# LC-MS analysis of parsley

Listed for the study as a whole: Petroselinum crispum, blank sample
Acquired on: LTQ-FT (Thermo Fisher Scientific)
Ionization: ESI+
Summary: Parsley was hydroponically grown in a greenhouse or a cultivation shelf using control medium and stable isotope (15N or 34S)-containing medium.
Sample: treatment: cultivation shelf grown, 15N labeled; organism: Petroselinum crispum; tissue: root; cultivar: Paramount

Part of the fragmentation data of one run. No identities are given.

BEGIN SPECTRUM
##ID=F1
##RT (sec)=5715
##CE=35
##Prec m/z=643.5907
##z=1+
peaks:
* 205.1244 | 13
* 287.2816 | 15
* 325.0844 | 22
* 357.2421 | 27
* 447.2615 | 16
* 471.1672 | 29
* 480.2305 | 23
* 584.4490 | 16
* 585.2427 | 14
* 591.3243 | 35
* 595.6044 | 36
* 600.0800 | 27
* 601.2952 | 15
* 602.0952 | 14
* 603.3058 | 21
* 614.9341 | 15
* 617.2930 | 15
* 626.4107 | 100
END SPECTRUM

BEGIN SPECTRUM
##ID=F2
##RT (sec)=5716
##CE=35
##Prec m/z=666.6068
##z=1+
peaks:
* 277.1957 | 7
* 307.0812 | 12
* 374.2109 | 8
* 395.1401 | 8
* 399.1685 | 7
* 409.3181 | 21
* 468.7982 | 7
* 471.4407 | 10
* 483.3505 | 7
* 497.6528 | 9
* 521.5130 | 8
* 525.4108 | 16
* 537.4684 | 8
* 599.3282 | 31
* 626.3095 | 15
* 631.4274 | 9
* 639.7018 | 7
* 649.6243 | 100
END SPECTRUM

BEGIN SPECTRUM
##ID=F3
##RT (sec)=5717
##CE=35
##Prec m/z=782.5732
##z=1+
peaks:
* 417.2455 | 34
* 427.1207 | 51
* 442.1403 | 49
* 487.3563 | 31
* 496.2626 | 69
* 518.4810 | 43
* 551.7309 | 34
* 599.5060 | 57
* 657.4639 | 31
* 684.7482 | 31
* 719.5584 | 37
* 735.9704 | 43
* 743.2064 | 37
* 746.6965 | 48
* 749.5789 | 37
* 763.8246 | 100
* 764.6782 | 78
* 782.5672 | 48
END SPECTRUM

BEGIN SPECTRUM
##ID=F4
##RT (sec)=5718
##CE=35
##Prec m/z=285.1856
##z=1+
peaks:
* 116.9124 | 20
* 131.0366 | 16
* 141.0282 | 9
* 143.0213 | 10
* 144.9610 | 100
* 148.9486 | 42
* 155.0261 | 12
* 156.9676 | 30
* 159.0530 | 36
* 170.9895 | 12
* 173.0842 | 10
* 182.0767 | 16
* 183.1243 | 24
* 185.0182 | 10
* 187.0268 | 13
* 201.1288 | 15
* 243.1332 | 36
* 267.3178 | 10
END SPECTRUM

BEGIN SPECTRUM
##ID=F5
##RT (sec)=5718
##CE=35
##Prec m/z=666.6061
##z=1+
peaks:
* 230.1593 | 6
* 252.2688 | 6
* 311.3606 | 7
* 409.4081 | 44
* 465.3192 | 4
* 494.4581 | 5
* 503.8593 | 10
* 519.6345 | 9
* 549.1990 | 5
* 579.1684 | 8
* 593.7472 | 8
* 599.5218 | 17
* 606.4787 | 8
* 607.1832 | 6
* 622.3526 | 8
* 639.8925 | 7
* 647.8222 | 5
* 649.5963 | 100
END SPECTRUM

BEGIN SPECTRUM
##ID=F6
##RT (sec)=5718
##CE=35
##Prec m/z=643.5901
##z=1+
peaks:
* 337.2677 | 28
* 345.8684 | 44
* 349.9788 | 23
* 353.1457 | 23
* 391.8123 | 26
* 416.3492 | 34
* 478.9154 | 20
* 512.3616 | 27
* 526.2321 | 25
* 546.5594 | 34
* 570.5331 | 27
* 590.5288 | 25
* 603.1600 | 59
* 608.3832 | 51
* 626.3229 | 100
* 627.2040 | 37
* 627.8644 | 66
* 628.6105 | 61
END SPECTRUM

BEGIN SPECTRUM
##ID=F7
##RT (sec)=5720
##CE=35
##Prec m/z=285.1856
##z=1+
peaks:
* 117.0097 | 19
* 126.9690 | 10
* 131.0105 | 18
* 143.0544 | 10
* 144.9291 | 100
* 148.9365 | 41
* 155.0402 | 12
* 156.9962 | 26
* 159.0549 | 36
* 171.0392 | 9
* 173.0472 | 11
* 182.0045 | 15
* 183.0171 | 20
* 185.0176 | 11
* 187.0438 | 10
* 201.1366 | 13
* 243.2122 | 35
* 267.1920 | 9
END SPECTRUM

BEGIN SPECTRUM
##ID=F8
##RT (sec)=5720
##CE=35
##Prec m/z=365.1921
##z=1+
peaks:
* 112.8620 | 15
* 123.0073 | 5
* 135.0267 | 5
* 147.0091 | 6
* 148.0546 | 5
* 155.0239 | 6
* 158.9387 | 100
* 161.0599 | 14
* 163.0744 | 6
* 175.0451 | 9
* 201.0491 | 23
* 203.1155 | 8
* 226.9872 | 28
* 239.1166 | 5
* 261.2090 | 23
* 319.1932 | 35
* 337.3009 | 10
* 347.2956 | 17
END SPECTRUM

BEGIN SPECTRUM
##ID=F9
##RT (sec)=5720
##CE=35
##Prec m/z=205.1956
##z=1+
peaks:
* 80.9497 | 5
* 94.9984 | 20
* 106.9475 | 7
* 109.0032 | 25
* 121.0459 | 21
* 123.0539 | 11
* 135.0762 | 36
* 148.9829 | 100
* 163.0166 | 11
* 177.0366 | 2
END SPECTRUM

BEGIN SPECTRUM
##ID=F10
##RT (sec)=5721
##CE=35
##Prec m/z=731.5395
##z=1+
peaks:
* 233.1224 | 17
* 287.3560 | 14
* 397.2452 | 26
* 439.2538 | 15
* 475.3659 | 13
* 480.5566 | 26
* 516.5464 | 19
* 568.5211 | 17
* 583.5563 | 13
* 630.5978 | 13
* 669.5046 | 13
* 676.3776 | 13
* 681.4622 | 18
* 696.2186 | 15
* 699.5208 | 21
* 703.6924 | 36
* 713.1129 | 100
* 713.7233 | 63
END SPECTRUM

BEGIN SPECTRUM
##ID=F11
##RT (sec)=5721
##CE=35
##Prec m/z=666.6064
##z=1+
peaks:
* 299.2843 | 16
* 323.2427 | 9
* 342.1985 | 20
* 373.4465 | 12
* 379.4357 | 19
* 389.3153 | 32
* 391.1696 | 17
* 403.0490 | 10
* 466.9271 | 18
* 469.5211 | 11
* 519.4051 | 23
* 555.6392 | 18
* 599.4810 | 44
* 603.5008 | 9
* 610.3383 | 10
* 629.6198 | 18
* 648.5317 | 29
* 649.5804 | 100
END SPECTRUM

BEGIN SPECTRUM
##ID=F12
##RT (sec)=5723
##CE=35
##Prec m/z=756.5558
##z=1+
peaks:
* 415.0079 | 17
* 425.5192 | 18
* 466.4910 | 16
* 475.2553 | 18
* 496.4331 | 31
* 589.5125 | 28
* 603.1791 | 18
* 605.4495 | 27
* 607.3360 | 18
* 615.6743 | 23
* 620.6987 | 24
* 643.8862 | 21
* 696.3623 | 27
* 713.7230 | 18
* 719.4618 | 24
* 720.4920 | 18
* 737.7512 | 100
* 738.9966 | 34
END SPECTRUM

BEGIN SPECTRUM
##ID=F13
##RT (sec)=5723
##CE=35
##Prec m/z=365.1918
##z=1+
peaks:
* 112.9016 | 19
* 135.9886 | 5
* 147.9782 | 5
* 149.0218 | 5
* 154.9864 | 9
* 158.9453 | 100
* 161.0426 | 18
* 175.0814 | 14
* 184.9292 | 8
* 189.1246 | 5
* 200.9969 | 20
* 203.0287 | 10
* 227.0864 | 28
* 260.2523 | 5
* 261.2500 | 29
* 319.2777 | 35
* 337.1608 | 5
* 347.1613 | 9
END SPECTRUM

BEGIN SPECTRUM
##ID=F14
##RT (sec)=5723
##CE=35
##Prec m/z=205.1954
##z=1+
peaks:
* 80.9763 | 6
* 94.9074 | 19
* 107.0278 | 5
* 108.9940 | 25
* 120.9667 | 20
* 123.0310 | 10
* 134.9997 | 39
* 149.0879 | 100
* 163.0806 | 10
END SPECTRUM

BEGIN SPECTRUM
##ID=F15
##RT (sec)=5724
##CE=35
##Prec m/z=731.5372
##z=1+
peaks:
* 387.6703 | 13
* 461.5648 | 18
* 467.3476 | 14
* 475.4891 | 22
* 497.1716 | 14
* 521.3268 | 16
* 579.3300 | 15
* 613.5379 | 14
* 616.5884 | 13
* 642.6235 | 21
* 661.4888 | 13
* 671.8907 | 16
* 675.7602 | 13
* 685.8463 | 17
* 697.2896 | 17
* 712.4459 | 38
* 713.4059 | 100
* 714.2658 | 32
END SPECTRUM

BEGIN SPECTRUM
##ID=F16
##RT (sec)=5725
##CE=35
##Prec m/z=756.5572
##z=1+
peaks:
* 311.2230 | 28
* 335.3453 | 30
* 421.5182 | 28
* 422.4036 | 47
* 432.1735 | 33
* 466.2821 | 24
* 496.5153 | 45
* 500.2577 | 39
* 516.5392 | 24
* 552.3636 | 28
* 573.7556 | 28
* 621.3188 | 34
* 625.6242 | 46
* 635.9692 | 24
* 671.1727 | 36
* 708.3642 | 25
* 737.4914 | 100
* 738.3976 | 43
END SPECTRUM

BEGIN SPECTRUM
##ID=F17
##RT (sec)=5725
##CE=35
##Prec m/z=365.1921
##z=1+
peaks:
* 112.9981 | 15
* 123.0268 | 5
* 146.9156 | 9
* 148.0653 | 5
* 149.0289 | 5
* 155.0165 | 12
* 158.9219 | 100
* 160.9618 | 16
* 163.0421 | 6
* 174.9999 | 10
* 185.0022 | 7
* 201.1203 | 23
* 203.1037 | 10
* 227.0051 | 23
* 261.2848 | 19
* 319.3007 | 34
* 337.3353 | 7
* 347.2998 | 10
END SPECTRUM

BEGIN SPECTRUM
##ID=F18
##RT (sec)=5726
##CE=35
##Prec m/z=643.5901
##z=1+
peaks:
* 295.3085 | 10
* 321.2297 | 14
* 379.4526 | 13
* 461.6602 | 11
* 566.7057 | 11
* 567.4785 | 27
* 570.4016 | 55
* 571.3420 | 10
* 574.1116 | 12
* 583.5692 | 19
* 597.2261 | 18
* 599.6353 | 22
* 601.6522 | 27
* 607.1396 | 18
* 617.2960 | 13
* 625.1116 | 80
* 625.7119 | 100
* 626.7436 | 22
END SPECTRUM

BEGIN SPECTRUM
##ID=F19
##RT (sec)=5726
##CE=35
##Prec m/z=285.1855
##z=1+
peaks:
* 116.9466 | 23
* 127.0099 | 9
* 130.9566 | 17
* 143.0310 | 9
* 144.9459 | 100
* 145.9729 | 20
* 148.9357 | 38
* 154.9601 | 12
* 157.0790 | 18
* 158.9896 | 31
* 160.0718 | 9
* 171.0025 | 9
* 173.0590 | 11
* 182.0215 | 15
* 183.0478 | 22
* 185.0214 | 9
* 201.0138 | 15
* 243.1432 | 19
END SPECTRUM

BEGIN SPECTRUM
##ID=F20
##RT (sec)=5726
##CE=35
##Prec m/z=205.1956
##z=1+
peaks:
* 80.8899 | 5
* 94.9262 | 19
* 107.0308 | 5
* 108.9783 | 23
* 120.9354 | 17
* 123.0056 | 10
* 135.0899 | 38
* 149.0331 | 100
* 163.0227 | 11
END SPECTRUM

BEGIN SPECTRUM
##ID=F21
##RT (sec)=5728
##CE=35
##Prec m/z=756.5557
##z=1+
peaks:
* 221.0225 | 22
* 226.1163 | 22
* 414.7147 | 31
* 422.3425 | 22
* 466.2292 | 41
* 469.2673 | 23
* 551.7411 | 56
* 559.5897 | 44
* 573.2392 | 22
* 594.1022 | 23
* 687.8600 | 28
* 696.4171 | 27
* 714.2069 | 62
* 720.0717 | 40
* 737.6007 | 44
* 738.5361 | 100
* 739.1961 | 49
* 740.7068 | 23
END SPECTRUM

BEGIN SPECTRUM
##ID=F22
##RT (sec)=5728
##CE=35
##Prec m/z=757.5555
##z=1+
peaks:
* 307.3531 | 14
* 446.0232 | 14
* 458.2490 | 12
* 472.5128 | 10
* 477.1389 | 10
* 483.7965 | 17
* 498.5307 | 14
* 500.4665 | 32
* 573.7283 | 15
* 577.2526 | 16
* 597.3932 | 11
* 609.6049 | 10
* 674.6858 | 10
* 676.6679 | 15
* 681.4817 | 14
* 711.5087 | 18
* 739.3445 | 100
* 740.0037 | 15
END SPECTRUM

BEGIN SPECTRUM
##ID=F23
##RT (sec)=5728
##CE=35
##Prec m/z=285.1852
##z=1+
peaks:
* 117.0195 | 20
* 127.0533 | 11
* 129.0632 | 10
* 131.0878 | 16
* 143.0000 | 10
* 145.0206 | 100
* 146.0034 | 16
* 147.0119 | 9
* 148.9427 | 45
* 155.0111 | 11
* 156.9868 | 20
* 159.0135 | 32
* 173.0849 | 11
* 182.0122 | 15
* 183.0448 | 21
* 185.0293 | 10
* 201.1036 | 15
* 243.1302 | 21
END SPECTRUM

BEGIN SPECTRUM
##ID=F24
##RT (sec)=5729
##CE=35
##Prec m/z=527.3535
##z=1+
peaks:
* 341.3536 | 8
* 355.3148 | 7
* 369.4117 | 10
* 373.3159 | 7
* 383.2552 | 9
* 385.2794 | 7
* 387.3068 | 7
* 399.3982 | 7
* 401.3866 | 11
* 415.3746 | 7
* 429.2961 | 8
* 457.3878 | 7
* 467.4345 | 88
* 485.4981 | 100
* 498.5218 | 7
* 499.5436 | 13
* 508.5089 | 11
* 509.3912 | 36
END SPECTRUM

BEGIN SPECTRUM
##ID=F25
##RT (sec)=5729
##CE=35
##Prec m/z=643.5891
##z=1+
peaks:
* 375.2491 | 7
* 443.2322 | 5
* 555.5943 | 9
* 562.4579 | 7
* 567.4630 | 19
* 568.1623 | 18
* 570.2839 | 23
* 571.3004 | 17
* 575.8589 | 6
* 580.1904 | 5
* 582.5129 | 9
* 584.5130 | 15
* 597.4534 | 13
* 599.3874 | 22
* 601.6098 | 11
* 611.8931 | 6
* 625.3253 | 100
* 626.4640 | 18
END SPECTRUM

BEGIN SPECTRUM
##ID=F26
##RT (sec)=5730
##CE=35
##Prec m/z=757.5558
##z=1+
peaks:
* 327.1696 | 46
* 336.3282 | 43
* 439.1061 | 46
* 477.4872 | 41
* 478.4245 | 57
* 496.6508 | 31
* 500.3998 | 37
* 503.3818 | 72
* 613.5841 | 41
* 621.4550 | 32
* 627.5655 | 37
* 659.6511 | 42
* 663.1165 | 31
* 671.3885 | 50
* 675.2033 | 48
* 713.3175 | 36
* 738.9234 | 100
* 745.1035 | 31
END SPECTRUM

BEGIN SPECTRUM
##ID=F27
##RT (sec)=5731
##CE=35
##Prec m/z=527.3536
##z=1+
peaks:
* 243.1441 | 7
* 257.2283 | 7
* 271.1786 | 7
* 285.2047 | 7
* 319.2088 | 7
* 341.2961 | 13
* 357.3525 | 10
* 359.3083 | 7
* 369.4374 | 7
* 383.3188 | 9
* 387.3040 | 9
* 429.2274 | 9
* 457.4586 | 8
* 467.4462 | 82
* 485.3796 | 100
* 499.4572 | 19
* 508.9372 | 14
* 509.5684 | 26
END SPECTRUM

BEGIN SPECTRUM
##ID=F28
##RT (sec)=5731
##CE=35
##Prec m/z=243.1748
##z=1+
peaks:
* 80.8960 | 7
* 92.9268 | 11
* 107.0176 | 33
* 117.0550 | 5
* 129.0565 | 5
* 131.0091 | 18
* 132.9513 | 8
* 140.9531 | 5
* 145.0588 | 37
* 147.0698 | 6
* 155.0598 | 5
* 159.0096 | 100
* 161.0689 | 9
* 169.0827 | 6
* 173.0291 | 21
* 187.1192 | 6
* 215.0801 | 6
* 225.1384 | 14
END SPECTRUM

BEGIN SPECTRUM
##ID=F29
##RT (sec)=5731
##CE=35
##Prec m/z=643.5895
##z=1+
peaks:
* 367.4178 | 9
* 471.5677 | 8
* 495.0634 | 7
* 559.4431 | 13
* 560.5632 | 7
* 567.3835 | 16
* 570.3442 | 36
* 573.2121 | 10
* 583.4143 | 20
* 584.1295 | 20
* 585.3633 | 13
* 593.3522 | 8
* 597.2160 | 34
* 598.3351 | 8
* 599.5403 | 52
* 601.2562 | 7
* 625.3889 | 100
* 626.7029 | 23
END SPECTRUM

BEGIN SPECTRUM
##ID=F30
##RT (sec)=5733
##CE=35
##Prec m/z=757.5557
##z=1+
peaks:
* 393.3604 | 19
* 435.1884 | 15
* 458.9594 | 30
* 463.2812 | 20
* 477.3295 | 15
* 478.2765 | 24
* 480.5523 | 15
* 495.5955 | 13
* 501.6557 | 11
* 519.7677 | 12
* 559.3381 | 14
* 621.0170 | 16
* 653.8726 | 12
* 659.3044 | 21
* 703.8831 | 17
* 720.8082 | 26
* 739.0412 | 100
* 739.6817 | 45
END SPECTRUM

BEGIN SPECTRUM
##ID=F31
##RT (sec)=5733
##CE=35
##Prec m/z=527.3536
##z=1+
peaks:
* 331.2358 | 7
* 341.3513 | 6
* 343.3496 | 8
* 355.2690 | 9
* 357.3032 | 7
* 369.4216 | 9
* 383.0842 | 12
* 387.3875 | 12
* 399.3556 | 8
* 428.4690 | 7
* 429.4510 | 13
* 439.3299 | 8
* 457.4714 | 11
* 467.4801 | 86
* 485.4396 | 100
* 499.5379 | 17
* 508.5784 | 15
* 509.4492 | 27
END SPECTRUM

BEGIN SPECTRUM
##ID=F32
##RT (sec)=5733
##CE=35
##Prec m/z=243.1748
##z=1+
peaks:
* 78.9012 | 10
* 80.9831 | 6
* 93.0168 | 9
* 106.9091 | 36
* 117.0321 | 6
* 129.0367 | 5
* 131.0343 | 20
* 133.0660 | 9
* 140.9950 | 7
* 145.0294 | 36
* 147.0791 | 6
* 155.0621 | 6
* 158.9741 | 100
* 161.0397 | 10
* 169.0838 | 5
* 173.0191 | 21
* 215.1581 | 5
* 225.2224 | 15
END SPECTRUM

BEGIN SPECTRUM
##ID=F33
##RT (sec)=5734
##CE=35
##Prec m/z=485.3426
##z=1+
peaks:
* 217.0433 | 13
* 233.1682 | 18
* 259.0646 | 16
* 319.3373 | 19
* 331.2411 | 14
* 341.3528 | 13
* 343.2521 | 22
* 357.2780 | 27
* 359.3672 | 33
* 369.2967 | 18
* 373.3998 | 29
* 387.3884 | 46
* 401.2766 | 17
* 439.3969 | 21
* 443.6785 | 16
* 457.4900 | 100
* 466.7658 | 20
* 467.4075 | 96
END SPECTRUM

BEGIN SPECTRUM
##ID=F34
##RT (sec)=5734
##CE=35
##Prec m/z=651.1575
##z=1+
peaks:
* 271.1534 | 100
* 433.1800 | 6
* 475.0444 | 3
* 519.1948 | 62
* 564.9927 | 2
* 632.6700 | 4
* 633.4058 | 3
END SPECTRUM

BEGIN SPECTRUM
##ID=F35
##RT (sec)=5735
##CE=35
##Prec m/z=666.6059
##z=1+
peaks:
* 445.3473 | 9
* 486.5535 | 8
* 504.4174 | 9
* 522.3673 | 19
* 533.5651 | 10
* 545.0362 | 11
* 549.6915 | 9
* 582.6873 | 10
* 583.3757 | 7
* 589.7523 | 7
* 606.3958 | 10
* 615.7559 | 6
* 620.0727 | 12
* 630.2253 | 13
* 635.3380 | 12
* 638.2282 | 10
* 648.3742 | 100
* 649.5507 | 21
END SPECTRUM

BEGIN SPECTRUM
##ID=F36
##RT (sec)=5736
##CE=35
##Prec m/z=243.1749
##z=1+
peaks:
* 80.8927 | 6
* 90.9245 | 6
* 92.9827 | 9
* 106.9985 | 36
* 116.9636 | 5
* 121.0929 | 5
* 131.0193 | 21
* 132.9839 | 9
* 140.9342 | 7
* 144.9820 | 34
* 147.1055 | 6
* 155.0604 | 5
* 158.9376 | 100
* 161.0270 | 10
* 173.0324 | 24
* 187.0450 | 5
* 215.1962 | 6
* 225.1968 | 15
END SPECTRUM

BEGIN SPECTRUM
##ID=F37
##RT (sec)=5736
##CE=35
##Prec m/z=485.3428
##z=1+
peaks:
* 247.1958 | 13
* 257.1323 | 10
* 259.2207 | 10
* 317.3793 | 9
* 319.3310 | 10
* 331.2329 | 10
* 341.3007 | 26
* 343.3810 | 10
* 358.3220 | 9
* 359.4370 | 44
* 373.2975 | 32
* 386.2117 | 23
* 387.4218 | 56
* 401.4724 | 9
* 429.4510 | 13
* 439.4559 | 25
* 457.4744 | 100
* 467.4414 | 74
END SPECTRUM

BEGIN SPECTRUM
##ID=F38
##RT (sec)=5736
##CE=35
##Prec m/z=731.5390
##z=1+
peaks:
* 353.3293 | 8
* 365.0401 | 9
* 401.1965 | 9
* 437.4783 | 10
* 459.5107 | 9
* 586.5535 | 8
* 587.6092 | 7
* 629.6057 | 17
* 670.5775 | 11
* 671.4468 | 19
* 685.5234 | 11
* 686.9410 | 8
* 689.5603 | 12
* 695.1107 | 17
* 701.7797 | 8
* 710.9597 | 9
* 712.5754 | 19
* 713.5380 | 100
END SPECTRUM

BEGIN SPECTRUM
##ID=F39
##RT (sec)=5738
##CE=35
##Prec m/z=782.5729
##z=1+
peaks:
* 240.1484 | 18
* 497.4636 | 25
* 502.3191 | 33
* 529.4158 | 20
* 530.6417 | 20
* 540.4420 | 18
* 574.2181 | 32
* 629.7050 | 18
* 636.8660 | 22
* 656.3679 | 19
* 682.4333 | 19
* 683.8078 | 21
* 707.6348 | 19
* 709.7658 | 21
* 710.5718 | 25
* 721.7477 | 17
* 763.9301 | 32
* 764.5905 | 100
END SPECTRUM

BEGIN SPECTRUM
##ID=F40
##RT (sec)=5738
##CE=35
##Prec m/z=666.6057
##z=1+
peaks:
* 318.7347 | 6
* 321.2324 | 8
* 411.3463 | 12
* 426.3852 | 8
* 445.8607 | 23
* 495.0125 | 14
* 523.0068 | 15
* 568.0780 | 10
* 583.8187 | 10
* 607.6382 | 6
* 621.4268 | 7
* 635.5089 | 47
* 638.5346 | 14
* 647.2056 | 7
* 648.3635 | 100
END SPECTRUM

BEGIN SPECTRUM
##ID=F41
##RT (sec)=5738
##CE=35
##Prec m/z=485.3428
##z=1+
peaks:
* 257.1394 | 11
* 259.2436 | 11
* 261.0037 | 13
* 273.2213 | 10
* 289.2494 | 14
* 303.2895 | 15
* 343.2226 | 19
* 359.3452 | 28
* 369.3893 | 14
* 373.3011 | 37
* 386.3374 | 25
* 387.4028 | 49
* 399.1595 | 9
* 401.1992 | 11
* 403.4712 | 9
* 439.4844 | 16
* 457.5139 | 100
* 467.4759 | 92
END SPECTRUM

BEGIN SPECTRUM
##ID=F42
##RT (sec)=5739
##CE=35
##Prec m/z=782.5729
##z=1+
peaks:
* 372.4261 | 13
* 450.3292 | 16
* 502.4803 | 12
* 520.0198 | 15
* 530.7273 | 11
* 551.4678 | 12
* 558.8099 | 19
* 579.4793 | 15
* 603.3958 | 10
* 629.3942 | 10
* 640.5310 | 15
* 645.8104 | 12
* 679.7946 | 17
* 682.4911 | 11
* 698.7532 | 13
* 753.7901 | 11
* 765.5035 | 100
* 766.1912 | 16
END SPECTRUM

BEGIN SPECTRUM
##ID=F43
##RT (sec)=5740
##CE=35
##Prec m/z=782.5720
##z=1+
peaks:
* 411.2159 | 46
* 452.4716 | 46
* 520.5438 | 40
* 550.0798 | 60
* 563.5210 | 49
* 609.2049 | 43
* 620.3721 | 43
* 637.1763 | 40
* 683.4203 | 87
* 688.8820 | 52
* 692.3994 | 55
* 721.4959 | 100
* 730.4102 | 45
* 737.9562 | 59
* 750.5546 | 64
* 752.7314 | 51
* 763.7175 | 89
* 764.5335 | 64
END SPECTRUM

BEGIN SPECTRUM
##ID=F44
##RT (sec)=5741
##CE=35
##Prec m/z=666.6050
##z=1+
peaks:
* 387.7640 | 32
* 430.4622 | 19
* 451.3860 | 16
* 465.4344 | 21
* 467.6812 | 24
* 491.5433 | 23
* 493.2288 | 15
* 525.3281 | 15
* 567.3027 | 23
* 568.3799 | 34
* 584.7183 | 39
* 599.1284 | 18
* 607.9545 | 14
* 617.1367 | 34
* 620.8801 | 23
* 647.6188 | 29
* 648.5194 | 100
* 649.3976 | 57
END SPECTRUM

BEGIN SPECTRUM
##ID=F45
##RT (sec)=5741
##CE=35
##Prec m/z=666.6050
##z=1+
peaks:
* 279.1881 | 8
* 305.1855 | 5
* 354.9338 | 5
* 373.2144 | 7
* 391.3464 | 11
* 461.2705 | 7
* 499.3047 | 7
* 535.1182 | 6
* 577.1263 | 6
* 596.5591 | 5
* 599.1284 | 5
* 608.3403 | 6
* 621.0232 | 5
* 629.6997 | 5
* 631.2764 | 6
* 632.5566 | 7
* 639.2014 | 5
* 649.5053 | 100
END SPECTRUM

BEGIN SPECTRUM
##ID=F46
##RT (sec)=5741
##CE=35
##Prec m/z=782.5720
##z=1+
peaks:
* 315.1528 | 16
* 455.4252 | 13
* 470.5429 | 23
* 502.4508 | 17
* 533.9123 | 20
* 576.7654 | 27
* 591.6248 | 19
* 625.4141 | 35
* 628.7009 | 20
* 637.3602 | 17
* 667.4044 | 38
* 683.5483 | 30
* 719.4958 | 28
* 722.6605 | 22
* 726.8481 | 17
* 737.8374 | 21
* 752.6575 | 16
* 765.2800 | 100
END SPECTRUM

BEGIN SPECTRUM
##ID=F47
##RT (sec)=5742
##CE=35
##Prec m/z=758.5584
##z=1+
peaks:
* 367.1790 | 40
* 465.6886 | 34
* 489.3081 | 34
* 507.3059 | 37
* 514.5168 | 52
* 521.3594 | 46
* 530.5707 | 61
* 607.2062 | 66
* 637.6957 | 43
* 659.7612 | 43
* 664.5247 | 43
* 679.6793 | 31
* 721.5936 | 74
* 728.3272 | 33
* 731.4010 | 92
* 739.4081 | 68
* 740.5952 | 100
* 741.4661 | 49
END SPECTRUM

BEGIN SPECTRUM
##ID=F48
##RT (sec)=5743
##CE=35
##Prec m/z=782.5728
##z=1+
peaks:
* 265.9648 | 16
* 406.8035 | 22
* 418.3535 | 18
* 479.4777 | 13
* 487.6635 | 30
* 565.6967 | 20
* 586.5432 | 22
* 612.4803 | 13
* 678.4583 | 20
* 688.1608 | 16
* 688.8644 | 15
* 696.5662 | 15
* 710.6436 | 17
* 711.4043 | 26
* 730.5507 | 17
* 750.5410 | 13
* 764.4803 | 100
* 765.3879 | 20
END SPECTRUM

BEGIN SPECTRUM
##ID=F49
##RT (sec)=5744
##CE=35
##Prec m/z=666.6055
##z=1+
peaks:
* 279.2110 | 11
* 291.2142 | 12
* 293.2475 | 11
* 373.2042 | 18
* 375.1982 | 12
* 407.2037 | 13
* 417.4769 | 19
* 435.1238 | 13
* 441.2930 | 21
* 472.5659 | 10
* 528.9556 | 11
* 581.3712 | 9
* 589.9210 | 10
* 614.1439 | 10
* 625.9445 | 14
* 631.5237 | 9
* 648.9872 | 49
* 649.6744 | 100
END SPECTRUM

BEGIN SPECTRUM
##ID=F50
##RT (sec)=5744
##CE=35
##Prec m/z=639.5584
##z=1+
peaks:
* 198.9494 | 3
* 204.9845 | 4
* 218.9525 | 3
* 233.0973 | 6
* 281.3027 | 9
* 341.3806 | 3
* 369.2770 | 7
* 371.3481 | 23
* 387.2614 | 33
* 389.2768 | 67
* 406.2982 | 13
* 407.0548 | 41
* 411.4037 | 3
* 467.5095 | 3
* 543.1633 | 3
* 593.0297 | 13
* 611.5908 | 15
* 621.5500 | 100
END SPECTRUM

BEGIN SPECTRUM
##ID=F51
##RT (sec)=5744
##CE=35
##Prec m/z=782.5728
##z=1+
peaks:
* 254.2230 | 15
* 263.2425 | 15
* 311.3578 | 18
* 405.4069 | 17
* 431.1077 | 18
* 472.0010 | 14
* 495.5459 | 24
* 520.5889 | 23
* 535.3773 | 21
* 593.2430 | 22
* 595.3240 | 17
* 635.2636 | 19
* 681.6739 | 28
* 693.4403 | 15
* 723.7105 | 15
* 747.4338 | 32
* 765.4592 | 100
* 767.8471 | 14
END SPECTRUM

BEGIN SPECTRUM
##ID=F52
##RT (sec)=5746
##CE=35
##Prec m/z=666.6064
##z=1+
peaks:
* 327.2298 | 19
* 389.2735 | 22
* 448.2462 | 13
* 465.3884 | 11
* 495.9473 | 13
* 503.4061 | 11
* 535.1902 | 28
* 553.6853 | 16
* 605.2088 | 13
* 606.2296 | 12
* 607.4297 | 13
* 621.7326 | 11
* 623.6852 | 33
* 631.4809 | 27
* 640.3103 | 20
* 643.3840 | 17
* 649.4454 | 100
* 650.3631 | 35
END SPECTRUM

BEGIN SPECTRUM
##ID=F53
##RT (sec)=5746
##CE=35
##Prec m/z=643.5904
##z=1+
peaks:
* 226.8662 | 14
* 370.9807 | 18
* 407.1178 | 13
* 459.3558 | 22
* 471.2523 | 20
* 547.3989 | 18
* 554.4275 | 22
* 571.3439 | 16
* 572.4905 | 18
* 577.4196 | 20
* 581.4703 | 20
* 585.5817 | 16
* 594.9761 | 20
* 598.5447 | 25
* 613.3071 | 15
* 622.4961 | 25
* 626.3331 | 100
* 627.2294 | 38
END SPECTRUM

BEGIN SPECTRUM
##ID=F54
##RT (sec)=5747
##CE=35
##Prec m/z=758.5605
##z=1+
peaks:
* 226.8013 | 57
* 277.1703 | 25
* 281.2374 | 62
* 399.1996 | 27
* 415.1975 | 27
* 427.2019 | 31
* 455.5541 | 25
* 495.4497 | 89
* 522.0817 | 52
* 573.4745 | 40
* 575.5046 | 40
* 625.6998 | 27
* 680.6891 | 29
* 712.1002 | 100
* 715.7760 | 47
* 723.6747 | 33
* 740.6518 | 54
* 748.7490 | 49
END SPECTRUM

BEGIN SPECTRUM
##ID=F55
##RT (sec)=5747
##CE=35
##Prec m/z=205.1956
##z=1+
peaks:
* 80.9053 | 4
* 94.9450 | 18
* 106.9877 | 6
* 108.9620 | 26
* 121.0277 | 15
* 123.0506 | 10
* 135.0642 | 39
* 149.0322 | 100
* 163.0337 | 11
* 177.1225 | 3
END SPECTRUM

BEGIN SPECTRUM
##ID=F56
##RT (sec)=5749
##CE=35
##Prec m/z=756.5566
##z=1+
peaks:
* 317.0807 | 25
* 373.2574 | 30
* 421.7283 | 30
* 425.6516 | 27
* 463.5682 | 52
* 477.1854 | 25
* 484.5018 | 25
* 486.6993 | 25
* 500.1693 | 73
* 533.8351 | 27
* 607.4787 | 51
* 635.2885 | 67
* 653.6855 | 33
* 695.3437 | 25
* 719.6759 | 71
* 720.4788 | 63
* 737.5565 | 100
* 738.6431 | 48
END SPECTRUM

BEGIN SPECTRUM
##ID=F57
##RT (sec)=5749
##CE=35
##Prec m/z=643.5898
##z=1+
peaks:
* 221.1337 | 14
* 229.1696 | 25
* 305.9897 | 16
* 311.1534 | 27
* 469.4581 | 14
* 486.3533 | 15
* 508.5805 | 20
* 534.8659 | 16
* 568.1245 | 45
* 569.5248 | 20
* 571.0559 | 20
* 585.4379 | 31
* 598.5789 | 15
* 600.1239 | 35
* 603.2460 | 18
* 608.4816 | 65
* 626.2943 | 100
* 627.1509 | 30
END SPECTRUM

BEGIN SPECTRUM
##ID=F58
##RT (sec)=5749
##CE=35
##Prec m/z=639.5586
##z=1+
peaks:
* 280.2479 | 4
* 341.0083 | 5
* 345.1094 | 5
* 369.3337 | 24
* 371.2987 | 19
* 387.1978 | 38
* 389.3953 | 66
* 391.1809 | 5
* 406.6500 | 23
* 448.9717 | 4
* 519.5261 | 6
* 523.7773 | 5
* 561.0047 | 5
* 563.0599 | 6
* 592.9047 | 7
* 607.4638 | 9
* 611.5417 | 28
* 621.5698 | 100
END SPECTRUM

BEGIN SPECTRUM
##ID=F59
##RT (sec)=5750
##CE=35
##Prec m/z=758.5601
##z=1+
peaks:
* 333.1266 | 24
* 406.3577 | 24
* 421.4285 | 30
* 429.1769 | 47
* 450.3839 | 24
* 467.5092 | 20
* 476.5333 | 30
* 501.7225 | 46
* 521.4292 | 28
* 534.0342 | 22
* 575.6051 | 100
* 597.2352 | 24
* 616.5229 | 33
* 617.3967 | 27
* 659.7293 | 59
* 722.3249 | 25
* 723.7731 | 32
* 739.7419 | 98
END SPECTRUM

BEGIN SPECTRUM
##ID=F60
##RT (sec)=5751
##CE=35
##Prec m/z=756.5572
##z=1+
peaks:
* 225.0640 | 28
* 266.7429 | 23
* 417.3004 | 38
* 469.2468 | 36
* 500.4477 | 53
* 502.6843 | 25
* 508.5203 | 35
* 576.0335 | 25
* 609.5255 | 27
* 637.4417 | 27
* 655.7170 | 28
* 656.3635 | 24
* 661.6767 | 28
* 684.5048 | 38
* 692.4456 | 23
* 703.4744 | 30
* 709.9042 | 41
* 738.3460 | 100
END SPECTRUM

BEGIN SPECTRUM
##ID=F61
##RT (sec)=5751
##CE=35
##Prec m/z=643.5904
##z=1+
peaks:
* 313.1017 | 9
* 336.0302 | 7
* 356.3158 | 10
* 390.3870 | 7
* 439.3198 | 9
* 495.3642 | 10
* 567.5228 | 20
* 570.3525 | 55
* 584.5982 | 16
* 585.5461 | 24
* 597.2757 | 19
* 597.9584 | 7
* 599.4549 | 38
* 600.3809 | 12
* 606.1536 | 10
* 616.9200 | 13
* 625.3928 | 100
* 626.4960 | 22
END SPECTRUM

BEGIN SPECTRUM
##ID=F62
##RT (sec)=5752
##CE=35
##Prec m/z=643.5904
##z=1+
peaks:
* 401.2657 | 14
* 476.1981 | 23
* 488.5825 | 12
* 495.2574 | 14
* 515.3884 | 12
* 517.4492 | 12
* 525.3577 | 13
* 531.2834 | 14
* 553.2982 | 12
* 568.3934 | 14
* 585.7994 | 16
* 595.7053 | 13
* 600.2954 | 35
* 603.6432 | 13
* 608.1248 | 18
* 626.3359 | 100
* 626.9935 | 18
* 627.6064 | 81
END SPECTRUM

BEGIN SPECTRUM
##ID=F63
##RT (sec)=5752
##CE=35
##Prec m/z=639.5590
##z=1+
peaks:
* 301.7456 | 5
* 311.3469 | 7
* 369.3310 | 7
* 371.4034 | 15
* 387.3065 | 16
* 389.3146 | 86
* 391.4218 | 6
* 407.0252 | 40
* 477.3790 | 8
* 491.1502 | 8
* 563.3107 | 5
* 565.1060 | 4
* 589.3853 | 4
* 593.3445 | 4
* 611.5058 | 11
* 621.5464 | 100
* 622.5269 | 4
* 629.6816 | 3
END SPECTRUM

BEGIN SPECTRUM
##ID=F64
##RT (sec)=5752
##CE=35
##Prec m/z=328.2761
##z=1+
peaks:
* 129.0001 | 5
* 143.0330 | 4
* 144.0490 | 3
* 154.9140 | 4
* 169.0722 | 3
* 213.1033 | 4
* 214.1343 | 6
* 227.1964 | 5
* 228.1671 | 5
* 249.2652 | 6
* 250.2557 | 6
* 281.1476 | 3
* 282.3282 | 7
* 292.2368 | 4
* 297.1647 | 3
* 299.2628 | 3
* 309.2600 | 44
* 310.2049 | 100
END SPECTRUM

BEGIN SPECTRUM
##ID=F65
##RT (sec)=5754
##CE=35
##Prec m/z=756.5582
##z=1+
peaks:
* 408.3672 | 26
* 496.6750 | 53
* 500.3099 | 66
* 504.1979 | 19
* 553.9183 | 36
* 564.6413 | 25
* 570.7066 | 19
* 614.5315 | 24
* 626.3885 | 21
* 656.8499 | 21
* 657.7878 | 24
* 693.3812 | 34
* 713.3059 | 39
* 731.4201 | 24
* 737.6143 | 100
* 738.7426 | 46
* 739.7317 | 39
* 740.3412 | 24
END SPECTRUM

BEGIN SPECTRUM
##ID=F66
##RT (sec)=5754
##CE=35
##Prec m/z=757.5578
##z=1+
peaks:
* 367.1769 | 22
* 459.0110 | 19
* 465.3243 | 19
* 477.4169 | 29
* 478.3936 | 23
* 496.3890 | 42
* 500.3500 | 36
* 501.2189 | 25
* 509.5172 | 23
* 564.4517 | 18
* 589.2136 | 20
* 599.7953 | 19
* 663.1577 | 20
* 689.7313 | 22
* 696.3957 | 24
* 710.6046 | 25
* 738.5927 | 69
* 739.4385 | 100
END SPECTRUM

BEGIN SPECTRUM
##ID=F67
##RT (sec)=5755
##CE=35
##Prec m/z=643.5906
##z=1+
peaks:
* 222.9823 | 8
* 349.3292 | 8
* 371.2675 | 15
* 381.3508 | 8
* 445.8859 | 10
* 481.4066 | 10
* 508.5120 | 9
* 534.3327 | 9
* 545.1631 | 10
* 557.4982 | 18
* 559.0679 | 12
* 567.1875 | 23
* 570.0537 | 8
* 578.5647 | 14
* 583.3344 | 19
* 584.4626 | 14
* 599.5402 | 13
* 625.3661 | 100
END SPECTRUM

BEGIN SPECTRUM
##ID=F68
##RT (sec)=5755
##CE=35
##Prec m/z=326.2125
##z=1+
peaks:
* 182.1128 | 8
* 184.0844 | 9
* 186.1279 | 5
* 198.0454 | 100
* 199.0390 | 8
* 212.1627 | 6
* 226.1243 | 15
* 227.1304 | 17
* 228.1749 | 10
* 240.2552 | 16
* 266.2341 | 14
* 268.3032 | 10
* 269.2411 | 12
* 282.2097 | 10
* 283.1794 | 36
* 284.1878 | 52
* 298.2402 | 19
* 308.2511 | 50
END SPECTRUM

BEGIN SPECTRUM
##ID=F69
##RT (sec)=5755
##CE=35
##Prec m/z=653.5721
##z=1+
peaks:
* 201.0563 | 5
* 218.9516 | 14
* 227.2268 | 5
* 242.9378 | 5
* 271.0688 | 27
* 272.1140 | 12
* 273.0387 | 15
* 323.1642 | 8
* 327.2997 | 5
* 331.1865 | 5
* 383.3379 | 36
* 389.3016 | 16
* 403.2977 | 5
* 406.8069 | 6
* 519.3721 | 5
* 521.2469 | 8
* 599.6594 | 6
* 635.5448 | 100
END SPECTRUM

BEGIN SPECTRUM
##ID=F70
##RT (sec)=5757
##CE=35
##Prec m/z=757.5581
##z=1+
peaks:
* 408.8979 | 35
* 426.3268 | 31
* 427.1320 | 33
* 461.1920 | 33
* 500.5164 | 48
* 502.5294 | 31
* 518.3770 | 74
* 527.5717 | 39
* 538.7682 | 42
* 545.7978 | 42
* 625.1522 | 54
* 626.9713 | 31
* 663.5936 | 31
* 673.2029 | 29
* 683.0853 | 40
* 698.3016 | 52
* 738.6852 | 51
* 739.5367 | 100
END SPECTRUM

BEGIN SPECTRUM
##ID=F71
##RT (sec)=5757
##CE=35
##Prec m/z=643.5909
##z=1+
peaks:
* 310.2743 | 10
* 365.0636 | 16
* 389.3348 | 11
* 395.4387 | 10
* 405.2555 | 10
* 407.4644 | 9
* 425.3417 | 10
* 443.3331 | 11
* 455.0108 | 12
* 487.3693 | 12
* 503.2114 | 9
* 567.4680 | 17
* 569.5791 | 11
* 571.4763 | 10
* 596.5920 | 15
* 597.2298 | 9
* 599.3090 | 22
* 625.3477 | 100
END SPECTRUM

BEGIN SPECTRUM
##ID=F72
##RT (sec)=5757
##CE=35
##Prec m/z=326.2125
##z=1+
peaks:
* 182.0755 | 11
* 184.1318 | 8
* 198.1080 | 100
* 199.1273 | 7
* 212.1591 | 8
* 226.1470 | 17
* 227.0702 | 19
* 228.1783 | 7
* 240.1465 | 21
* 241.1179 | 6
* 266.1650 | 18
* 268.1938 | 9
* 269.1959 | 13
* 282.3292 | 8
* 283.2372 | 45
* 284.2564 | 60
* 298.3516 | 20
* 308.2829 | 52
END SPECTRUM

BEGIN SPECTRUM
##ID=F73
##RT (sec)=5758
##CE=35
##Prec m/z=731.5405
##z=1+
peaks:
* 356.0504 | 14
* 373.8391 | 8
* 533.3205 | 20
* 555.6029 | 8
* 585.5995 | 24
* 601.3735 | 20
* 609.5795 | 11
* 611.6274 | 10
* 619.4297 | 12
* 635.2845 | 8
* 662.6590 | 11
* 667.3963 | 17
* 693.5884 | 10
* 695.5272 | 23
* 703.6176 | 10
* 710.3082 | 10
* 713.4830 | 100
* 714.4439 | 19
END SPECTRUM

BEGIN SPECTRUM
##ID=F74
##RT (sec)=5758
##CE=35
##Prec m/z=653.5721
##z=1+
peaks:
* 201.1555 | 4
* 265.3209 | 9
* 271.1442 | 19
* 272.1794 | 10
* 273.0793 | 8
* 299.1095 | 6
* 333.2938 | 6
* 369.2524 | 10
* 383.3476 | 19
* 389.3734 | 4
* 401.2696 | 19
* 403.3716 | 10
* 425.4697 | 4
* 521.3167 | 21
* 617.6902 | 6
* 621.3023 | 5
* 635.6308 | 100
* 644.0262 | 6
END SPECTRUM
